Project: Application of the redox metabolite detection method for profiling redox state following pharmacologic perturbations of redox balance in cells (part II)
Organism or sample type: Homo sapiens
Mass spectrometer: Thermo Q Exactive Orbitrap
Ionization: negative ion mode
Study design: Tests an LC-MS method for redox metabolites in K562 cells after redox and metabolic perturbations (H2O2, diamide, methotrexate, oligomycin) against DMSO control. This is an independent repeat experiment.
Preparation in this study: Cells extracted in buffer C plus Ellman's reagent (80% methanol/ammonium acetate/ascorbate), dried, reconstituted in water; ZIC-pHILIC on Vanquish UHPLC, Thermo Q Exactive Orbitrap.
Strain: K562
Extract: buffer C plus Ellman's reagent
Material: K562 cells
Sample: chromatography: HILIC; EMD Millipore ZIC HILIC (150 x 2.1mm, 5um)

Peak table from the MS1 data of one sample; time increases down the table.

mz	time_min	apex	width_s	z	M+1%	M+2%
476.959	10.66	1.6e5	18	-	-	-
608.838	10.66	1.2e5	13	-	-	-
478.923	10.66	1.1e5	15	-	-	-
573.968	10.66	9.2e4	10	-	-	-
193.035	10.66	7.0e4	11	-	-	-
428.858	10.66	6.8e4	11	-	-	-
136.962	10.66	6.5e4	11	-	-	-
137.987	10.66	6.2e4	11	-	-	-
136.040	10.66	5.7e4	43	-	-	-
586.855	10.68	9.4e4	12	-	-	-
91.022	10.70	9.2e5	17	-	-	-
510.861	10.70	3.3e5	15	-	-	-
178.940	10.70	3.3e5	19	-	-	-
534.805	10.70	2.2e5	15	-	-	-
576.900	10.70	1.0e5	8	-	-	-
154.015	10.70	9.6e4	24	-	-	-
250.972	10.70	8.3e4	10	-	-	-
380.945	10.70	7.6e4	9	-	-	-
155.000	10.70	7.3e4	13	-	-	-
226.018	10.70	7.0e4	7	-	-	-
316.870	10.70	6.8e4	9	-	-	-
319.038	10.73	3.5e5	12	-	-	-
80.965	10.73	2.5e5	13	-	-	-
630.822	10.73	2.1e5	17	-	-	-
454.977	10.73	1.4e5	19	-	-	-
514.826	10.73	1.2e5	12	-	-	-
428.847	10.73	1.0e5	19	-	-	-
239.060	10.73	9.3e4	66	-	-	-
378.982	10.73	8.3e4	17	-	-	-
269.027	10.73	8.2e4	11	-	-	-
241.218	10.73	7.6e4	9	-	-	-
502.952	10.75	1.3e5	14	-	-	-
532.843	10.77	3.5e5	18	-	-	-
434.865	10.77	3.4e5	19	-	-	-
198.918	10.77	2.9e5	22	-	-	-
133.008	10.77	2.6e5	11	-	-	-
488.878	10.77	2.5e5	13	-	-	-
230.991	10.77	2.2e5	13	-	-	-
526.824	10.77	2.1e5	17	-	-	-
338.989	10.77	1.7e5	14	-	-	-
246.073	10.77	1.7e5	15	-	-	-
294.928	10.77	1.6e5	17	-	-	-
252.973	10.77	1.3e5	9	-	-	-
318.015	10.77	1.0e5	4	-	-	-
403.557	10.77	1.0e5	12	-	-	-
548.807	10.77	9.9e4	6	-	-	-
151.040	10.77	9.6e4	93	-	-	-
323.062	10.77	9.5e4	15	-	-	-
276.980	10.77	9.3e4	13	-	-	-
241.012	10.77	9.2e4	13	-	-	-
393.013	10.77	9.0e4	12	-	-	-
429.021	10.77	8.9e4	13	-	-	-
316.910	10.77	8.8e4	16	-	-	-
133.055	10.77	8.3e4	13	-	-	-
646.786	10.77	7.8e4	9	-	-	-
296.895	10.77	7.4e4	17	-	-	-
237.981	10.77	7.3e4	6	-	-	-
578.961	10.77	5.9e4	16	-	-	-
410.149	10.77	5.4e4	6	-	-	-
274.025	10.79	5.3e5	6	1	14	25
398.887	10.79	1.5e5	16	-	-	-
387.118	10.79	1.1e5	13	1	38	-
238.977	10.79	1.0e5	13	-	-	-
282.967	10.79	6.5e4	9	-	-	-
71.014	10.81	7.1e5	15	-	-	-
349.023	10.81	4.6e5	11	1	9	-
115.076	10.81	4.1e5	97	-	-	-
319.012	10.81	3.7e5	10	-	-	-
260.026	10.81	3.4e5	21	-	-	-
72.993	10.81	2.4e5	13	-	-	-
361.019	10.81	2.4e5	11	-	-	-
351.038	10.81	2.0e5	11	-	-	-
87.045	10.81	2.0e5	174	-	-	-
290.982	10.81	2.0e5	9	-	-	-
238.012	10.81	1.9e5	8	-	-	-
364.945	10.81	1.1e5	12	-	-	-
119.017	10.81	1.1e5	11	-	-	-
852.115	10.81	1.1e5	9	-	-	-
358.126	10.81	8.9e4	11	-	-	-
427.054	10.81	8.2e4	10	-	-	-
296.983	10.81	7.5e4	9	-	-	-
396.992	10.81	7.5e4	11	-	-	-
288.918	10.81	7.3e4	6	-	-	-
347.003	10.81	7.2e4	11	-	-	-
413.872	10.81	6.9e4	11	-	-	-
308.992	10.81	6.8e4	9	-	-	-
254.698	10.81	6.7e4	6	-	-	-
330.871	10.81	6.3e4	19	-	-	-
496.863	10.81	6.1e4	13	-	-	-
332.031	10.81	6.0e4	9	-	-	-
225.062	10.81	5.5e4	6	-	-	-
451.051	10.81	5.4e4	6	-	-	-
334.880	10.83	4.6e5	22	1	3	-
377.014	10.83	2.1e5	16	-	-	-
336.888	10.83	1.5e5	12	-	-	-
574.937	10.83	1.1e5	18	-	-	-
273.002	10.84	6.3e5	11	1	7	-
299.015	10.84	5.5e5	11	1	9	-
177.004	10.84	4.6e5	19	-	-	-
125.024	10.84	3.9e5	15	-	-	-
